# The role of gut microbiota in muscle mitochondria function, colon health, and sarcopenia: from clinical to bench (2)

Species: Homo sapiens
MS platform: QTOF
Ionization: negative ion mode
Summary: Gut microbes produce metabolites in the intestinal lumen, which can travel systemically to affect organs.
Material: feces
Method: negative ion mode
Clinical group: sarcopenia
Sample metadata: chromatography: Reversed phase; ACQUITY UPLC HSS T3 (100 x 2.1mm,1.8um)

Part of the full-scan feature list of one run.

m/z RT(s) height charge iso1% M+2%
421.126 240 5.8e2 - - -
279.170 240 5.3e2 - - -
408.165 240 4.5e2 - - -
240.087 240 3.9e2 - - -
214.030 240 3.7e2 - - -
298.946 240 3.3e2 - - -
386.156 240 1.5e3 - - -
155.065 240 1.4e3 - - -
136.077 240 1.2e3 - - -
185.082 240 1.1e3 - - -
238.074 240 5.7e2 - - -
141.092 240 5.3e2 - - -
337.046 240 4.9e2 - - -
314.060 240 4.2e2 - - -
111.076 240 4.1e2 - - -
376.924 240 3.4e2 - - -
224.827 240 3.4e2 - - -
343.102 241 8.4e2 - - -
255.123 241 5.1e2 - - -
486.183 241 3.8e2 - - -
220.846 241 3.6e2 - - -
375.071 241 3.6e2 - - -
365.079 241 1.4e3 - - -
286.165 241 1.3e3 - - -
489.943 241 6.1e2 - - -
367.077 241 5.4e2 - - -
427.070 241 5.0e2 - - -
241.108 241 3.9e2 - - -
285.137 241 3.6e2 - - -
453.968 241 3.6e2 - - -
202.099 242 1.5e3 - - -
235.101 242 1.3e3 - - -
245.104 242 1.1e3 - - -
137.025 242 7.6e2 - - -
93.035 242 7.5e2 - - -
307.166 242 6.5e2 - - -
491.940 242 6.4e2 - - -
374.088 242 5.6e2 - - -
275.177 242 4.7e2 - - -
271.154 242 4.3e2 - - -
